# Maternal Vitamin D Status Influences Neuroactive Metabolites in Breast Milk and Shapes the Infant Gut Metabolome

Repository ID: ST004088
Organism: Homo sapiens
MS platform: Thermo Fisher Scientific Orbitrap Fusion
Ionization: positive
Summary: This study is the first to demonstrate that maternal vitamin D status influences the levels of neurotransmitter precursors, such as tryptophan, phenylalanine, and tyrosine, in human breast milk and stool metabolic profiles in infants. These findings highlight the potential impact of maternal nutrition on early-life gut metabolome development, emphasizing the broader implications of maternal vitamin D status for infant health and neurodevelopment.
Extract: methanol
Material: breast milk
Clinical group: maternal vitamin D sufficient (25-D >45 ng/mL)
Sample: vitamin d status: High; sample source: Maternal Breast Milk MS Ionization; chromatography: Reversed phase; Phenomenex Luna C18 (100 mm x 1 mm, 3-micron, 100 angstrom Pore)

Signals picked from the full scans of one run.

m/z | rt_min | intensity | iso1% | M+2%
412.2725 | 1.46 | 4.2e4 | - | -
110.0714 | 1.46 | 2.4e4 | - | -
304.8960 | 1.46 | 2.1e4 | - | -
404.8307 | 1.46 | 1.5e4 | - | -
322.8639 | 1.46 | 1.5e4 | - | -
342.8608 | 1.46 | 1.5e4 | - | -
329.1938 | 1.47 | 2.0e4 | - | -
220.9345 | 1.47 | 1.5e4 | - | -
152.9471 | 1.47 | 1.5e4 | - | -
190.9119 | 1.48 | 3.2e4 | - | -
371.3584 | 1.48 | 1.5e4 | - | -
472.8168 | 1.48 | 1.4e4 | - | -
188.8963 | 1.48 | 1.4e4 | - | -
371.2928 | 1.50 | 2.9e4 | - | -
200.0684 | 1.51 | 4.0e4 | - | -
298.0968 | 1.51 | 1.5e4 | - | -
152.0221 | 1.52 | 2.8e4 | - | -
115.0696 | 1.52 | 1.4e4 | - | -
175.0713 | 1.54 | 1.6e4 | - | -
371.3663 | 1.55 | 2.7e4 | - | -
371.2842 | 1.55 | 1.4e4 | - | -
163.1158 | 1.56 | 8.5e4 | - | -
298.0525 | 1.57 | 2.2e4 | - | -
169.0523 | 1.58 | 1.3e4 | - | -
146.1176 | 1.59 | 1.7e4 | - | -
371.2299 | 1.60 | 2.1e4 | - | -
185.1172 | 1.61 | 2.4e4 | - | -
203.0526 | 1.61 | 1.8e4 | - | -
249.0455 | 1.61 | 1.5e4 | - | -
511.6733 | 1.61 | 1.5e4 | - | -
265.0230 | 1.61 | 1.5e4 | - | -
427.0754 | 1.62 | 8.9e4 | 16 | -
280.9954 | 1.62 | 2.7e4 | - | -
527.6478 | 1.62 | 1.6e4 | - | -
411.0980 | 1.63 | 6.2e4 | - | -
519.6620 | 1.63 | 2.4e4 | - | -
471.0649 | 1.63 | 2.2e4 | - | -
376.1927 | 1.63 | 1.9e4 | - | -
434.3003 | 1.63 | 1.5e4 | - | -
281.0705 | 1.63 | 8.6e4 | 19 | -
